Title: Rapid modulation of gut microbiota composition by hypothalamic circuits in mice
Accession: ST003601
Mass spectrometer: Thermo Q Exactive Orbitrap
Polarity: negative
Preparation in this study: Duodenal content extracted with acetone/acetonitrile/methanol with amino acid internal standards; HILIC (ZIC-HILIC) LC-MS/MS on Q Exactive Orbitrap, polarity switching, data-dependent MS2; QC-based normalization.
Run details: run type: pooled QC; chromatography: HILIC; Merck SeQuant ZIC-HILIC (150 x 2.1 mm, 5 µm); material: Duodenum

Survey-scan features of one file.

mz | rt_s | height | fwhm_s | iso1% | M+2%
168.9822 | 390 | 5.9e5 | 14 | - | -
80.9655 | 390 | 4.8e5 | 24 | - | -
746.5135 | 390 | 4.3e5 | 17 | 57 | -
508.2215 | 390 | 4.2e5 | 13 | - | -
750.5480 | 390 | 3.2e5 | 17 | 48 | -
161.0103 | 390 | 9.4e4 | 10 | - | -
165.0315 | 390 | 4.2e4 | 17 | - | -
90.9910 | 390 | 4.1e4 | 43 | - | -
94.9725 | 390 | 3.7e4 | 53 | - | -
790.5415 | 394 | 5.8e5 | 13 | 50 | 16
885.5514 | 394 | 4.4e5 | 13 | 39 | 16
764.5265 | 394 | 4.3e5 | 10 | 50 | -
722.5147 | 394 | 4.1e5 | 13 | 46 | -
179.0029 | 394 | 7.6e4 | 13 | - | -
762.5106 | 397 | 4.3e5 | 10 | 39 | -
857.5221 | 397 | 1.6e5 | 17 | 46 | -
738.5089 | 401 | 6.3e5 | 13 | 46 | -
740.5239 | 404 | 5.1e5 | 13 | 49 | -
139.0082 | 404 | 4.5e5 | 13 | - | -
714.5093 | 407 | 4.9e5 | 13 | 53 | -
833.5197 | 411 | 6.2e5 | 16 | 39 | -
861.5515 | 411 | 3.5e5 | 19 | 43 | -
513.9752 | 411 | 2.5e5 | 20 | - | -
514.6039 | 411 | 1.3e5 | 20 | - | -
271.1272 | 411 | 1.2e5 | 26 | - | -
270.7442 | 411 | 4.2e4 | 20 | - | -
71.7951 | 411 | 3.2e4 | 49 | - | -
128.8252 | 414 | 3.6e5 | 16 | - | -
496.2714 | 414 | 1.3e5 | 26 | - | -
79.9537 | 414 | 5.6e4 | 16 | - | -
482.2551 | 414 | 4.6e4 | 16 | - | -
287.6114 | 417 | 2.5e5 | 13 | - | -
515.6048 | 417 | 7.6e4 | 20 | - | -
79.9553 | 417 | 6.4e4 | 55 | - | -
92.0104 | 417 | 5.7e4 | 46 | - | -
706.3134 | 420 | 5.1e5 | 23 | 45 | -
287.0078 | 423 | 4.2e5 | 10 | - | -
229.0062 | 423 | 2.1e5 | 62 | - | -
248.0799 | 423 | 2.0e5 | 13 | - | -
723.4801 | 423 | 1.8e5 | 23 | 111 | -
338.9724 | 423 | 1.6e5 | 13 | - | -
194.9976 | 423 | 1.3e5 | 13 | - | -
409.2363 | 423 | 1.3e5 | 36 | - | -
725.4908 | 423 | 4.9e4 | 16 | - | -
90.9894 | 423 | 3.9e4 | 33 | - | -
229.0876 | 423 | 3.5e4 | 16 | - | -
135.9721 | 427 | 5.0e5 | 65 | - | -
342.2399 | 427 | 4.8e5 | 13 | - | -
136.8644 | 427 | 4.3e5 | 13 | - | -
146.0293 | 427 | 3.8e5 | 52 | - | -
144.9930 | 427 | 3.5e5 | 49 | - | -
162.9835 | 427 | 2.4e5 | 46 | - | -
168.0676 | 427 | 9.9e4 | 13 | - | -
139.0044 | 427 | 7.5e4 | 42 | - | -
118.0060 | 427 | 7.2e4 | 69 | - | -
165.0315 | 427 | 5.8e4 | 19 | - | -
100.9345 | 427 | 5.2e4 | 49 | - | -
325.0413 | 430 | 5.5e5 | 39 | - | -
320.9599 | 430 | 5.3e5 | 46 | - | -
85.0300 | 430 | 5.2e5 | 49 | - | -
71.0139 | 430 | 4.8e5 | 42 | - | -
297.0462 | 430 | 4.5e5 | 46 | - | -
134.0188 | 430 | 3.5e5 | 62 | - | -
169.0517 | 430 | 2.7e5 | 46 | - | -
83.0255 | 430 | 2.7e5 | 65 | - | -
147.0309 | 430 | 2.6e5 | 42 | - | -
84.9912 | 430 | 2.5e5 | 52 | - | -
130.9312 | 430 | 1.8e5 | 52 | - | -
254.0016 | 430 | 1.4e5 | 39 | - | -
144.9246 | 430 | 1.4e5 | 46 | - | -
83.0142 | 430 | 1.3e5 | 49 | - | -
374.2118 | 430 | 1.2e5 | 13 | - | -
263.0406 | 430 | 1.1e5 | 29 | - | -
292.0309 | 430 | 1.1e5 | 39 | - | -
279.0356 | 430 | 1.1e5 | 55 | - | -
100.0049 | 430 | 8.7e4 | 62 | - | -
347.0258 | 430 | 8.6e4 | 39 | - | -
72.9932 | 430 | 7.7e4 | 65 | - | -
126.0209 | 430 | 7.4e4 | 42 | - | -
437.2675 | 430 | 7.3e4 | 26 | - | -
156.0063 | 430 | 6.6e4 | 39 | - | -
134.8959 | 430 | 5.9e4 | 36 | - | -
165.0428 | 430 | 4.9e4 | 42 | - | -
228.9018 | 430 | 4.0e4 | 42 | - | -
212.9799 | 430 | 3.7e4 | 36 | - | -
107.9950 | 430 | 3.6e4 | 23 | - | -
176.8182 | 433 | 5.2e5 | 13 | - | -
180.8139 | 433 | 4.5e5 | 10 | - | -
66.0097 | 433 | 2.6e5 | 65 | - | -
80.9646 | 433 | 2.0e5 | 26 | - | -
365.0363 | 433 | 1.5e5 | 42 | - | -
371.0044 | 433 | 1.4e5 | 39 | - | -
340.2244 | 433 | 1.2e5 | 19 | - | -
127.0162 | 433 | 1.1e5 | 65 | - | -
352.9243 | 433 | 9.2e4 | 39 | - | -
90.9935 | 433 | 8.8e4 | 42 | - | -
337.0189 | 433 | 8.4e4 | 39 | - | -
194.9894 | 433 | 8.2e4 | 42 | - | -
121.0308 | 433 | 7.9e4 | 65 | - | -
433.2362 | 433 | 7.1e4 | 29 | - | -
171.0786 | 433 | 7.1e4 | 13 | - | -
118.9053 | 433 | 7.1e4 | 39 | - | -
94.0054 | 433 | 6.8e4 | 62 | - | -
172.0271 | 433 | 6.2e4 | 62 | - | -
183.0555 | 433 | 5.2e4 | 39 | - | -
106.0238 | 433 | 4.9e4 | 26 | - | -
110.0009 | 433 | 4.7e4 | 29 | - | -
118.0173 | 433 | 4.7e4 | 39 | - | -
134.0483 | 433 | 4.6e4 | 52 | - | -
126.9236 | 436 | 5.7e5 | 13 | - | -
254.9333 | 436 | 5.7e5 | 13 | - | -
124.9256 | 436 | 5.5e5 | 13 | - | -
834.5292 | 436 | 3.7e5 | 13 | 60 | -
124.9562 | 436 | 1.4e5 | 36 | - | -
418.0270 | 436 | 1.4e5 | 13 | - | -
177.0415 | 436 | 7.5e4 | 33 | - | -
137.0256 | 436 | 7.4e4 | 62 | - | -
439.2931 | 436 | 6.1e4 | 10 | - | -
150.9927 | 436 | 4.6e4 | 39 | - | -
150.0363 | 436 | 4.1e4 | 23 | - | -
175.0732 | 436 | 4.0e4 | 20 | - | -
302.9493 | 436 | 3.8e4 | 36 | - | -
199.9974 | 440 | 6.2e5 | 16 | - | -
182.9828 | 440 | 2.9e5 | 56 | - | -
214.0574 | 440 | 2.5e5 | 13 | - | -
241.9801 | 440 | 1.7e5 | 16 | - | -
313.0235 | 440 | 1.7e5 | 16 | - | -
236.9714 | 440 | 1.5e5 | 13 | - | -
189.0358 | 440 | 1.1e5 | 23 | - | -
326.0446 | 440 | 8.6e4 | 36 | - | -
138.0321 | 440 | 7.2e4 | 42 | - | -
315.0390 | 443 | 4.5e5 | 13 | - | -
305.0467 | 443 | 2.4e5 | 23 | - | -
328.2241 | 443 | 2.4e5 | 13 | - | -
90.9806 | 443 | 2.0e5 | 23 | - | -
152.9874 | 443 | 1.4e5 | 23 | - | -
82.9614 | 443 | 1.1e5 | 13 | - | -
812.5430 | 443 | 7.5e4 | 26 | - | -
279.2327 | 443 | 6.1e4 | 59 | - | -
112.9909 | 443 | 5.7e4 | 26 | - | -
146.0470 | 443 | 5.7e4 | 39 | - | -
159.0673 | 443 | 5.3e4 | 42 | - | -
303.2330 | 443 | 5.1e4 | 30 | - | -
187.0986 | 443 | 4.3e4 | 23 | - | -
88.9886 | 443 | 3.6e4 | 39 | - | -
265.1473 | 443 | 2.8e4 | 26 | - | -
178.9781 | 446 | 4.3e5 | 49 | - | -
160.0448 | 446 | 2.4e5 | 75 | - | -
254.9817 | 446 | 2.3e5 | 13 | - | -
135.0197 | 446 | 7.5e4 | 39 | - | -
124.0164 | 446 | 7.4e4 | 62 | - | -
244.9854 | 446 | 7.2e4 | 82 | - | -
784.5143 | 446 | 6.9e4 | 16 | - | -
121.0420 | 446 | 3.6e4 | 26 | - | -
283.0781 | 449 | 5.6e5 | 13 | - | -
266.0879 | 449 | 5.3e5 | 13 | - | -
503.1778 | 449 | 4.8e5 | 13 | - | -
208.9863 | 449 | 4.6e5 | 62 | 13 | 58
256.0594 | 449 | 2.5e5 | 13 | - | -
220.0829 | 449 | 1.4e5 | 20 | - | -
213.0078 | 449 | 1.3e5 | 16 | - | -
154.9997 | 449 | 9.6e4 | 43 | - | -
758.5011 | 449 | 9.6e4 | 13 | - | -
103.0047 | 449 | 8.2e4 | 72 | - | -
116.9084 | 449 | 7.9e4 | 42 | - | -
140.0366 | 449 | 6.2e4 | 39 | - | -
161.0468 | 449 | 5.7e4 | 42 | - | -
96.9610 | 449 | 5.3e4 | 59 | - | -
162.8951 | 449 | 5.2e4 | 33 | - | -
129.0318 | 449 | 3.9e4 | 39 | - | -
356.9181 | 449 | 3.7e4 | 17 | - | -
325.1076 | 453 | 5.7e5 | 13 | - | -
225.0079 | 453 | 5.1e5 | 10 | - | -
277.1556 | 453 | 3.5e5 | 10 | - | -
207.9947 | 453 | 2.9e5 | 16 | - | -
182.9982 | 453 | 2.1e5 | 39 | - | -
162.8402 | 453 | 1.3e5 | 13 | - | -
277.0653 | 453 | 1.2e5 | 13 | - | -
142.9829 | 453 | 1.0e5 | 20 | - | -
250.0027 | 453 | 9.6e4 | 39 | - | -
158.9921 | 453 | 8.8e4 | 42 | - | -
646.3281 | 453 | 7.2e4 | 13 | - | -
255.0124 | 453 | 6.3e4 | 39 | - | -
128.9608 | 453 | 4.6e4 | 13 | - | -
85.0048 | 453 | 3.7e4 | 55 | - | -
187.0386 | 456 | 3.0e5 | 10 | - | -
96.0099 | 456 | 1.5e5 | 62 | - | -
79.9571 | 456 | 1.1e5 | 10 | - | -
215.0333 | 456 | 6.7e4 | 17 | - | -
109.0420 | 456 | 6.5e4 | 69 | - | -
193.0362 | 456 | 3.7e4 | 36 | - | -
136.8644 | 459 | 5.9e5 | 36 | - | -
595.2884 | 459 | 4.9e5 | 13 | - | -
82.9723 | 459 | 3.4e5 | 68 | - | -
91.0274 | 459 | 3.0e5 | 65 | - | -
498.2884 | 459 | 2.1e5 | 26 | - | -
254.0265 | 459 | 1.6e5 | 23 | - | -
124.9562 | 459 | 1.1e5 | 29 | - | -
73.0296 | 459 | 1.1e5 | 39 | - | -
91.0291 | 459 | 9.0e4 | 33 | - | -
